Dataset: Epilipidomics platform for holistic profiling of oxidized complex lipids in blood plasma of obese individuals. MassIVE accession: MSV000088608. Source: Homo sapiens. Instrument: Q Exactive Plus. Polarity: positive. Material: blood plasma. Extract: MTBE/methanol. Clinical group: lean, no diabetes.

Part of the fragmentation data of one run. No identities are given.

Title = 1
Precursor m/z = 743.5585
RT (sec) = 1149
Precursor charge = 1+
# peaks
60.0818  4
86.0970  29
125.0000  14
139.9852  4
184.0732  100
220.1302  3
227.7926  7
294.6757  3
538.9360  4
638.4666  3

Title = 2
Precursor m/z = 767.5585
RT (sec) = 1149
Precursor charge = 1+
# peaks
60.0816  6
71.0737  2
86.0970  27
87.1003  3
104.1074  3
124.9999  17
184.0733  100
185.0768  13

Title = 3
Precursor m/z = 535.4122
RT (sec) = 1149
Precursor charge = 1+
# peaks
167.0679  100
331.6744  32
386.8780  35
533.5491  40

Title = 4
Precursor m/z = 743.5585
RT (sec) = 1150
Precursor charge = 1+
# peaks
60.0817  4
86.0970  29
124.9998  21
180.1786  4
184.0733  100
386.1992  4

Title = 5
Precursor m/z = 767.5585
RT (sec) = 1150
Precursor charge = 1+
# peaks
60.0817  6
71.0737  2
86.0970  28
87.1002  4
104.1073  3
125.0000  18
184.0733  100
185.0769  13

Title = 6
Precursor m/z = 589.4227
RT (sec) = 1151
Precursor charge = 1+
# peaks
203.9037  98
242.2425  100
326.7560  98

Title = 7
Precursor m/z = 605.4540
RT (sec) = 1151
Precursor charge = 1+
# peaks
57.0707  93
59.9912  77
176.1742  75
230.0545  78
301.1492  82
412.8299  100
420.1917  80
459.1818  84
554.9951  80

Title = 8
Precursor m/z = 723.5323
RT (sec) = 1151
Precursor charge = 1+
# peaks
57.0707  9
60.0565  100
60.0816  8
89.0599  8
94.8756  4
227.8013  8
227.8206  5
257.7822  5
327.0773  8
374.3717  5
383.1418  11
403.0827  5
432.9131  5
439.2054  8
495.2667  11
683.3618  6

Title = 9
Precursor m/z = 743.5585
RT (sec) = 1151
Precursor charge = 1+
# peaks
60.0816  4
86.0971  28
99.8682  3
124.9999  12
184.0732  100
227.8025  6

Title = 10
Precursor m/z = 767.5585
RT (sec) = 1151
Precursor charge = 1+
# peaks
60.0816  7
86.0970  29
87.1002  4
104.1074  4
125.0000  19
184.0733  100
185.0770  12

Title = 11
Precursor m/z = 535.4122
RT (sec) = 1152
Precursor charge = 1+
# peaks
113.8690  18
167.0677  100
212.9010  18
237.7334  18

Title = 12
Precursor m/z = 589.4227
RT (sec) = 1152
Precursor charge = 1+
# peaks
83.0390  86
118.1252  88
123.8931  80
127.0379  95
241.1216  100

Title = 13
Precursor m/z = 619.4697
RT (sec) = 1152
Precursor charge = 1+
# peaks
78.0198  80
155.9260  82
212.2403  87
279.9744  100
403.9354  100

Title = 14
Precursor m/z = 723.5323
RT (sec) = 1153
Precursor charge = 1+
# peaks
57.0708  4
59.0613  3
60.0565  100
60.0817  9
61.0535  3
86.0970  2
227.8131  4
280.8478  3
327.0787  10
383.1410  9
439.2014  11
495.2651  15
496.2692  5
551.3282  5
595.2119  2
610.6482  2

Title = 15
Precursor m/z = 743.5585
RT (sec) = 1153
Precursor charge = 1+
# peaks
60.0815  9
65.9125  3
81.0707  3
86.0969  26
97.0253  3
104.1079  4
125.0000  16
161.0370  4
184.0732  100
227.8028  6
501.0723  3
514.2681  4
611.1095  3
685.4457  4
724.5459  4

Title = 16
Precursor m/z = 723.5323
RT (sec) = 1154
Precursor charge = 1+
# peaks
57.0708  4
60.0565  100
60.0817  8
227.8133  3
327.0780  9
383.1419  10
439.1459  2
439.2004  13
440.2088  3
495.2661  17
551.3273  4

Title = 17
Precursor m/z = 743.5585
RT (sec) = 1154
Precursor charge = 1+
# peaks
60.0817  6
80.9485  3
83.8932  2
86.0970  27
100.9293  2
124.9999  12
140.1503  2
184.0733  100
185.0770  5
227.7972  4
279.1168  2
303.1634  3
685.4357  4

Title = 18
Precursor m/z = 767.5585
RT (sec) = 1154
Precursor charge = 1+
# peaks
60.0816  6
71.0738  3
86.0970  28
87.1002  3
98.9847  2
104.1074  5
125.0000  17
184.0733  100
185.0768  11

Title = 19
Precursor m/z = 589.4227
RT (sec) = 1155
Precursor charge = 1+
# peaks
50.5053  5
51.5409  5
71.2896  100
86.1560  6
97.7017  10
97.7079  20
111.5409  6
208.7730  6
556.0541  6

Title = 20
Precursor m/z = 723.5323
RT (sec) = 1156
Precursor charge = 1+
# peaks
57.0706  7
59.0612  3
60.0565  100
60.0816  7
227.8027  2
327.0775  7
383.1407  10
384.1465  2
439.2029  11
495.2655  15
496.2697  3
551.3296  4

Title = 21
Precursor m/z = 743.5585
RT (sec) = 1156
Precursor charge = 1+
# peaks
60.0816  5
86.0970  25
87.1005  4
125.0001  16
184.0732  100
185.0768  9

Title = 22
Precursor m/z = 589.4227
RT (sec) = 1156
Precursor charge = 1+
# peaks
61.9320  6
71.2907  100
97.7068  25
203.1951  6
292.6763  6

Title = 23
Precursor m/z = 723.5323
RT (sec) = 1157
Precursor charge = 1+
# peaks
57.0708  6
60.0565  100
60.0817  10
61.0536  2
227.2017  2
227.8262  2
327.0773  8
383.1396  7
439.2032  12
440.2062  3
495.2656  18
496.2679  5
551.3295  5
552.3306  2

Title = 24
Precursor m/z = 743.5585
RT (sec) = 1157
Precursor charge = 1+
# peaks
60.0816  7
86.0971  29
87.1002  4
104.1075  2
125.0000  18
184.0733  100
185.0769  12

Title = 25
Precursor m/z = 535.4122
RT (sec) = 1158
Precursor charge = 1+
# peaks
72.0257  89
74.0698  89
199.8181  93
518.8271  100

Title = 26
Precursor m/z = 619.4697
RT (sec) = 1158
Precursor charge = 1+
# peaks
52.9276  77
122.0517  87
212.1151  88
246.1216  89
359.7569  83
361.2288  93
599.1956  100

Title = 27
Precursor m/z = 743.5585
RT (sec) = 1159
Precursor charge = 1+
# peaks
60.0816  6
86.0970  27
87.1003  4
125.0000  17
184.0733  100
185.0768  13

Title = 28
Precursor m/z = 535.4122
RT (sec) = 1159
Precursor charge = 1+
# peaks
53.1985  5
58.2783  6
60.3183  6
64.2090  6
71.3150  100
96.4944  6
97.7087  13
160.4570  7
171.4317  6
182.7740  8
190.2889  5
240.9842  6
343.4081  5
461.6670  6

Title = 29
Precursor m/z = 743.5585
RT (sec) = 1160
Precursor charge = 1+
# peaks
60.0816  6
86.0971  28
87.1003  3
125.0000  17
184.0733  100
185.0768  13

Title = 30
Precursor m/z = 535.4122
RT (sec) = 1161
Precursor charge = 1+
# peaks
73.8982  47
167.0680  100
263.7310  44
269.0791  45
372.7491  49
436.8215  46

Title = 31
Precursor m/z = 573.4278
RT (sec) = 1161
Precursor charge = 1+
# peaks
57.0707  60
59.9678  33
71.0863  100
81.0704  80
95.0860  72
132.0157  36
251.7294  35
479.5830  39
533.5073  39

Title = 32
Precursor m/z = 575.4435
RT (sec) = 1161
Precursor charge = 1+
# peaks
58.9815  77
81.0709  100
273.1684  84
290.1797  89
322.4024  80
546.9431  97

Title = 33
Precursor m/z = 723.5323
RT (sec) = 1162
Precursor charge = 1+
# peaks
57.0709  8
59.0614  3
60.0565  100
60.0816  7
61.0597  4
89.0601  4
227.2009  4
227.8020  2
227.8232  2
255.2302  4
283.2615  4
327.0782  7
383.1401  7
439.2028  12
495.2652  14
496.2729  3
551.3299  4
607.3941  2

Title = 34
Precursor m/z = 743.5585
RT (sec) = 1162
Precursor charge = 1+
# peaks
60.0816  6
86.0970  26
87.1003  3
124.9999  18
184.0733  100
185.0768  12

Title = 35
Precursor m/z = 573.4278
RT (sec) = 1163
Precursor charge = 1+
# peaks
57.0708  66
71.0863  100
81.0705  92
85.1019  36
155.1429  49
365.7168  37
384.3210  44
454.3836  46
454.5064  36

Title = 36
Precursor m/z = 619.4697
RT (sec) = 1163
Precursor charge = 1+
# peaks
172.9011  98
370.0744  94
436.5172  86
474.1144  90
482.8028  93
543.2830  100

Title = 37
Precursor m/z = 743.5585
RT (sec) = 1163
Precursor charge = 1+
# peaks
60.0816  7
86.0970  28
87.1003  4
124.9999  17
184.0732  100
185.0768  12

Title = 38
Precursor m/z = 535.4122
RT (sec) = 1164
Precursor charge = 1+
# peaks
50.1848  6
51.1742  6
51.6279  6
55.1015  6
57.3090  6
61.4603  6
68.8759  6
71.3160  100
97.7026  12
97.7087  12
99.7917  5
109.1022  7
152.3869  6
167.0677  35
188.4091  6
228.7799  6

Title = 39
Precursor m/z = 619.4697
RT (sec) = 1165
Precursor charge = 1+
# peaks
54.9525  80
143.1470  87
209.8688  100
219.9277  94

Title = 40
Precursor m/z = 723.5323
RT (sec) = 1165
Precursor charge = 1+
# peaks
57.0708  10
60.0565  100
60.0815  8
62.9176  3
81.0706  5
89.0603  5
124.0502  3
196.7823  3
227.2011  10
227.8276  6
255.2320  7
327.0774  9
383.1421  7
439.2029  10
495.2662  11
496.2600  3
551.3303  6
675.2310  4

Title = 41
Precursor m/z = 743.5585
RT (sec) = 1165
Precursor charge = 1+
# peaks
60.0816  6
71.0737  2
86.0970  28
87.1003  4
124.9999  19
184.0733  100
185.0768  13

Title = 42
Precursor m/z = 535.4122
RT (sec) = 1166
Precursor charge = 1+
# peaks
81.0703  22
167.0680  100
451.8806  23
528.4067  25
535.4048  24

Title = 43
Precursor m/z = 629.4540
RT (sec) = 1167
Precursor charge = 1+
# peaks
50.0234  77
78.0919  94
99.9015  73
189.1201  77
192.9860  86
290.9356  84
518.7432  100

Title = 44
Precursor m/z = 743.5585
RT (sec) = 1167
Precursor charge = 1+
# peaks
60.0816  6
86.0970  27
87.1003  3
124.9999  17
184.0732  100
185.0768  12

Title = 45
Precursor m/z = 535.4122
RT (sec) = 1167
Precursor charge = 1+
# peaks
91.9306  21
131.0040  21
163.0877  21
165.9368  19
167.0679  100
264.2638  20
533.5807  21

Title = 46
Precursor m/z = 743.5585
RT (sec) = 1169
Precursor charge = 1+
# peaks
60.0816  7
86.0970  27
87.1001  3
124.9999  16
184.0732  100
185.0768  13

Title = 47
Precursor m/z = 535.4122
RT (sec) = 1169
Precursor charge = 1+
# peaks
167.0678  100
239.2169  39
275.2771  41
356.1478  38
405.1515  45

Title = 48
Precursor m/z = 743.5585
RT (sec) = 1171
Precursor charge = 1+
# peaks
60.0816  6
86.0970  26
87.1003  4
125.0000  17
184.0732  100
185.0769  14

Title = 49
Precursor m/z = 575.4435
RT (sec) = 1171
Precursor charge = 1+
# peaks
50.7664  6
64.8923  5
67.1026  5
71.2981  100
97.7045  21
139.2179  5
181.8854  6
194.3846  5
269.0866  6

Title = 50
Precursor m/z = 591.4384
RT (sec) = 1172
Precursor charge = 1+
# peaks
50.0613  36
57.0707  100
67.0550  48
69.0705  93
71.0864  94
81.0705  56
83.0861  41
95.0859  96
97.1016  42
100.9357  36
152.0077  44
287.9468  60
426.2680  44

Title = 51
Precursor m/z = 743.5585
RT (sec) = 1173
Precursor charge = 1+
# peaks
60.0816  7
71.0737  2
86.0970  26
87.1002  3
124.9999  15
184.0733  100
185.0769  13

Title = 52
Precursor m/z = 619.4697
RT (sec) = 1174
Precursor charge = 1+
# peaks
52.9785  63
57.0706  75
67.9308  80
73.0293  100
93.0080  65
200.9587  62
294.2310  72
591.6951  81

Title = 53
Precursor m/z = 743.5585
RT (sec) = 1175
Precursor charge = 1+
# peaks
60.0815  5
86.0971  30
87.1002  4
104.1073  3
124.9999  17
184.0733  100
185.0770  13

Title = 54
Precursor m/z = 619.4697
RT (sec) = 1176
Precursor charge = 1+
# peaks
81.0701  72
83.0859  100
86.9630  86
95.0861  84
97.0071  79
352.1781  80
440.2037  95
450.9773  96

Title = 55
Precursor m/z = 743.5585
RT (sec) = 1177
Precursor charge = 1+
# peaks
60.0816  8
86.0970  29
87.1001  4
124.9999  17
184.0733  100
185.0768  13

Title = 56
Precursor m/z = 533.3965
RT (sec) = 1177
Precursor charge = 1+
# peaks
55.0188  100
56.0222  15
57.0708  18
71.0864  5
73.0292  12
89.0061  55
90.0093  6
106.0392  3
115.0215  26
116.0252  5
143.0162  88
144.0197  22
179.1078  4
235.1698  4
248.1407  9
263.1638  70
281.1738  7

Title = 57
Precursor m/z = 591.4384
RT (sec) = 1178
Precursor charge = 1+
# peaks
55.0551  81
57.0707  58
67.0550  67
69.0707  58
71.0863  79
80.9366  33
81.0706  99
83.0863  49
85.1020  49
95.0860  100
109.1018  37
125.8324  36
513.5984  39

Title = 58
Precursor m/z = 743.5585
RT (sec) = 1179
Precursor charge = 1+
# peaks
60.0817  5
66.0599  2
86.0971  24
87.1006  5
125.0000  15
137.0658  2
184.0732  100
185.0770  13
196.0744  2
227.8158  5
229.9722  2
339.9006  2
365.9623  2
501.5006  2

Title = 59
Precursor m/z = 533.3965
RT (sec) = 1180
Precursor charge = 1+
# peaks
55.0188  91
56.0222  9
57.0707  21
69.0707  4
71.0863  6
73.0293  8
89.0061  39
90.0098  4
115.0215  26
116.0250  6
119.0858  4
143.0161  62
144.0192  11
179.1069  5
235.1695  6
248.1410  12
263.1639  100
281.1744  17

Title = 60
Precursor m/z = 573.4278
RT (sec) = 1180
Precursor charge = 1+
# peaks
67.0554  100
69.0707  70
78.0560  49
81.0703  90
95.0862  70
100.9197  43
111.0811  44
174.2185  54
245.7473  47
318.9712  48

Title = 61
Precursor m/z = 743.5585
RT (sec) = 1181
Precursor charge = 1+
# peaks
60.0816  7
60.9692  2
71.0738  4
86.0969  34
87.1003  4
125.0000  13
138.9021  3
184.0732  100
185.0770  13
202.9249  3
227.8147  3
239.1266  3
303.9285  3
380.7511  3

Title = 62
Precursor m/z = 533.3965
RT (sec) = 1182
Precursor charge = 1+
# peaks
55.0187  100
56.0220  8
57.0708  20
73.0290  10
89.0061  45
90.0094  5
105.0009  3
115.0215  26
116.0246  8
143.0161  62
144.0193  15
161.0268  3
179.1065  5
235.1702  4
248.1397  7
263.1639  69
268.2454  3
281.1745  11

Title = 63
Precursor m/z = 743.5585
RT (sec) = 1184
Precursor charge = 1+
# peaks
60.0816  8
86.0971  23
125.0000  16
184.0732  100
185.0767  15
227.8944  8
528.9326  4
641.6917  5
725.9732  4

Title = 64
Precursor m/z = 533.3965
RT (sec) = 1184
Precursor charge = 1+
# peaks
55.0187  100
56.0221  13
57.0709  18
73.0292  11
89.0009  6
89.0060  45
90.0096  7
98.1042  4
115.0215  26
143.0161  69
144.0194  14
179.1069  6
198.0389  3
248.1393  9
263.1637  81
281.1742  14

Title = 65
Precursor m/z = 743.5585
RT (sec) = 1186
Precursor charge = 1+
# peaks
60.0816  5
69.0834  4
86.0969  22
101.9766  5
125.0000  18
155.9834  4
184.0732  100
185.0770  11
275.1462  6

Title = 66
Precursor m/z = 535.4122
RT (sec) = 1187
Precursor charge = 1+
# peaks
117.0512  83
166.8433  91
353.9416  94
525.0677  100

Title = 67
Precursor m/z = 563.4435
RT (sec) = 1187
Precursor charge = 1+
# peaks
57.0707  72
60.0313  36
70.0881  40
81.0706  38
209.1172  100

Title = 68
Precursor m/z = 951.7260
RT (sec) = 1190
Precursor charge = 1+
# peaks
81.0704  43
86.0971  61
104.1076  45
109.1009  58
146.9821  100
227.1985  39
243.7399  34
765.1503  43

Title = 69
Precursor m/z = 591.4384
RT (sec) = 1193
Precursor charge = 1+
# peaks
54.0732  75
57.0708  96
63.9855  93
83.0862  96
89.8615  82
95.0864  96
129.1121  100
318.2766  96

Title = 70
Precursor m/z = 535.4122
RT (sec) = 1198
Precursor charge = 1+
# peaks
57.0707  65
95.0864  51
109.1016  52
167.0676  100
216.1524  46
294.1088  52
491.2657  54

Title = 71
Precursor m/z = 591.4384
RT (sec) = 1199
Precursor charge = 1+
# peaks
87.8779  75
95.0853  75
97.0906  71
226.1801  74
274.0541  100

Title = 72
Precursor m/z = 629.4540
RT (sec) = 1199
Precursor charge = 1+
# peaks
67.8981  28
89.0601  24
214.8265  25
267.3057  21
373.2834  100
490.5170  23
512.2723  26

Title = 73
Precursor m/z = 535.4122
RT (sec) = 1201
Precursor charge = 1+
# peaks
57.0710  56
95.0862  100
99.9718  54
167.0673  91

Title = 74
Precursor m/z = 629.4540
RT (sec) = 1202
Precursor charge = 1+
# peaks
54.0825  23
131.9152  20
219.9623  23
307.2229  25
342.7153  22
373.2808  100
417.1791  23
468.3486  22
583.1224  25
